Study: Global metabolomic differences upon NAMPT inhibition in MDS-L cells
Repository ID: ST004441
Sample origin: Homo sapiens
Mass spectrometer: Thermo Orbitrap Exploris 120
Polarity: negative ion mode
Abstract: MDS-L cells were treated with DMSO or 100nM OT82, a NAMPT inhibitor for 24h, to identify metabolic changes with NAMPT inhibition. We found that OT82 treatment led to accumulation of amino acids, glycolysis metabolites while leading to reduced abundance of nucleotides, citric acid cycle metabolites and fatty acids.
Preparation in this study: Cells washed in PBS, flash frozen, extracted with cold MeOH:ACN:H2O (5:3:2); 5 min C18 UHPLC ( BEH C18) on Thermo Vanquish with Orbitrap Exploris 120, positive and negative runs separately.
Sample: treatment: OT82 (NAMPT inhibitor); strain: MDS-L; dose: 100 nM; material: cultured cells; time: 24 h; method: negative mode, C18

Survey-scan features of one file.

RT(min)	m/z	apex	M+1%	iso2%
1.87	487.255	8.4e4	-	-
1.87	143.071	7.5e4	-	-
1.87	459.260	7.3e4	-	-
1.87	213.077	7.0e4	-	-
1.87	357.014	5.5e4	-	-
1.87	111.045	5.4e4	-	-
1.87	130.931	5.2e4	-	-
1.87	503.108	4.4e4	-	-
1.87	276.054	3.9e5	16	-
1.87	375.202	1.8e5	-	-
1.87	339.003	1.8e5	-	-
1.87	371.171	1.5e5	-	-
1.87	177.092	1.2e5	-	-
1.87	113.024	1.0e5	-	-
1.87	403.161	9.5e4	-	-
1.87	321.155	9.2e4	-	-
1.87	353.161	7.8e4	-	-
1.87	171.066	6.3e4	-	-
1.87	249.113	6.0e4	-	-
1.87	411.179	5.9e4	-	-
1.87	481.221	5.0e4	-	-
1.87	295.137	4.4e4	-	-
1.87	97.030	4.2e4	-	-
1.87	199.134	3.1e5	-	-
1.87	121.030	2.3e5	-	-
1.87	215.092	2.3e5	-	-
1.87	301.103	1.7e5	-	-
1.87	329.124	1.5e5	-	-
1.87	297.065	9.6e4	-	-
1.87	325.202	6.1e4	-	-
1.87	489.234	5.0e4	-	-
1.87	335.127	4.5e4	-	-
1.87	381.132	3.3e4	-	-
1.88	295.119	1.7e5	-	-
1.88	345.050	1.5e5	-	-
1.88	283.119	1.3e5	-	-
1.88	341.179	1.2e5	-	-
1.88	462.963	1.1e5	-	-
1.88	113.061	8.9e4	-	-
1.88	315.109	8.0e4	-	-
1.88	554.346	7.6e4	-	-
1.88	131.035	6.6e4	-	-
1.88	503.286	6.0e4	-	-
1.88	171.028	4.8e4	-	-
1.88	194.989	4.8e4	-	-
1.88	151.076	4.3e4	-	-
1.88	257.176	3.8e5	13	-
1.88	313.129	2.6e5	21	-
1.88	317.197	2.3e5	-	-
1.88	102.957	2.1e5	-	-
1.88	115.040	1.4e5	-	-
1.88	283.137	1.0e5	-	-
1.88	141.092	6.6e4	-	-
1.88	195.066	5.0e4	-	-
1.88	235.098	4.8e4	-	-
1.88	461.203	4.6e4	-	-
1.88	358.159	4.4e4	-	-
1.88	265.108	4.3e4	-	-
1.89	387.166	1.7e5	-	-
1.89	476.979	1.5e5	-	-
1.89	194.906	1.4e5	-	-
1.89	267.124	1.1e5	-	-
1.89	433.244	9.1e4	-	-
1.89	363.202	8.1e4	-	-
1.89	222.067	7.9e4	-	-
1.89	327.218	7.9e4	-	-
1.89	405.213	5.9e4	-	-
1.89	459.187	4.3e4	-	-
1.89	475.218	4.3e4	-	-
1.89	343.213	2.2e5	-	-
1.89	373.187	2.1e5	24	-
1.89	135.045	2.0e5	-	-
1.89	256.192	1.5e5	-	-
1.89	401.182	1.5e5	-	-
1.89	392.977	1.2e5	-	-
1.89	459.224	9.8e4	-	-
1.89	506.990	9.5e4	-	-
1.89	311.150	9.3e4	-	-
1.89	104.954	9.3e4	-	-
1.89	151.040	9.0e4	-	-
1.89	211.134	8.7e4	-	-
1.89	255.010	8.0e4	-	-
1.89	225.077	7.1e4	-	-
1.89	308.099	6.9e4	-	-
1.89	309.134	6.2e4	-	-
1.89	287.223	6.1e4	-	-
1.89	209.118	6.1e4	-	-
1.89	349.142	5.6e4	-	-
1.89	169.051	4.2e4	-	-
1.90	329.233	3.3e5	21	-
1.90	359.171	2.1e5	22	-
1.90	255.160	1.3e5	-	-
1.90	431.192	1.3e5	-	-
1.90	435.203	1.3e5	-	-
1.90	341.160	1.2e5	-	-
1.90	401.302	1.2e5	-	-
1.90	99.045	1.1e5	-	-
1.90	253.108	1.1e5	-	-
1.90	355.195	9.4e4	-	-
1.90	277.184	9.1e4	-	-
1.90	415.161	6.5e4	-	-
1.90	249.150	4.1e5	17	-
1.90	301.129	2.6e5	-	-
1.90	309.153	1.7e5	-	-
1.90	355.176	1.1e5	-	-
1.90	307.158	8.8e4	-	-
1.90	355.140	7.9e4	-	-
1.90	385.150	7.1e4	-	-
1.90	270.207	7.0e4	-	-
1.90	419.192	6.4e4	-	-
1.90	375.239	6.2e4	-	-
1.90	221.082	5.0e4	-	-
1.90	379.197	4.6e4	-	-
1.91	117.929	3.9e5	-	-
1.91	225.062	1.6e5	-	-
1.91	355.112	1.0e5	-	-
1.91	431.229	1.0e5	-	-
1.91	417.177	8.4e4	-	-
1.91	291.007	6.8e4	-	-
1.91	363.122	5.9e4	-	-
1.91	143.035	4.3e4	-	-
1.91	359.065	3.8e5	13	-
1.91	182.989	3.3e5	-	-
1.91	365.141	1.5e5	-	-
1.91	371.207	1.2e5	-	-
1.91	445.208	1.1e5	-	-
1.91	335.021	1.0e5	-	-
1.91	193.087	7.4e4	-	-
1.91	166.040	7.4e4	-	-
1.91	528.310	7.1e4	-	-
1.91	333.135	6.9e4	-	-
1.91	323.107	6.4e4	-	-
1.91	347.151	5.9e4	-	-
1.91	341.124	5.7e4	-	-
1.91	305.023	5.0e4	-	-
1.91	383.208	4.5e4	-	-
1.91	153.092	4.5e4	-	-
1.91	385.223	3.9e4	-	-
1.92	315.145	3.2e5	23	-
1.92	601.323	1.9e5	30	-
1.92	237.062	1.6e5	-	-
1.92	277.144	1.1e5	-	-
1.92	313.114	1.1e5	-	-
1.92	345.192	9.3e4	-	-
1.92	223.046	6.2e4	-	-
1.92	283.192	5.3e4	-	-
1.92	229.145	5.0e4	-	-
1.92	197.082	4.3e4	-	-
1.92	321.220	4.2e4	-	-
1.92	399.239	3.9e4	-	-
1.92	253.093	1.5e5	-	-
1.92	94.925	1.4e5	-	-
1.92	299.186	1.3e5	-	-
1.92	347.171	1.1e5	-	-
1.92	177.041	7.8e4	-	-
1.92	236.105	7.1e4	-	-
1.92	487.219	5.5e4	-	-
1.92	187.061	5.4e4	-	-
1.92	421.163	3.8e4	-	-
1.92	283.104	2.8e5	-	-
1.92	223.020	1.3e5	-	-
1.92	223.028	1.2e5	-	-
1.92	429.213	1.1e5	-	-
1.92	385.187	1.1e5	-	-
1.92	136.863	8.9e4	-	-
1.92	321.174	7.5e4	-	-
1.92	291.200	7.4e4	-	-
1.93	373.150	1.6e5	-	-
1.93	275.072	6.0e4	-	-
1.93	475.255	5.4e4	-	-
1.93	167.835	5.0e4	-	-
1.93	429.249	5.0e4	-	-
1.93	361.062	4.4e4	-	-
1.93	409.145	4.1e4	-	-
1.93	473.276	4.0e4	-	-
1.93	251.129	3.7e4	-	-
1.93	555.273	2.1e5	46	-
1.93	323.169	1.7e5	-	-
1.93	327.145	1.4e5	-	-
1.93	165.837	1.2e5	-	-
1.93	361.187	1.1e5	-	-
1.93	144.045	8.7e4	-	-
1.93	369.156	8.0e4	-	-
1.93	183.013	7.9e4	-	-
1.93	135.045	6.3e4	-	-
1.93	211.929	5.1e4	-	-
1.93	337.018	4.8e4	-	-
1.93	335.127	3.8e4	-	-
1.94	279.164	4.0e5	-	-
1.94	379.156	3.6e5	19	-
1.94	369.127	2.6e5	-	-
1.94	271.191	2.5e5	-	-
1.94	146.966	1.8e5	-	-
1.94	273.075	1.4e5	-	-
1.94	163.840	1.3e5	-	-
1.94	387.185	1.1e5	-	-
1.94	371.124	1.1e5	-	-
1.94	359.207	8.7e4	-	-
1.94	281.103	5.7e4	-	-
1.94	457.208	5.4e4	-	-
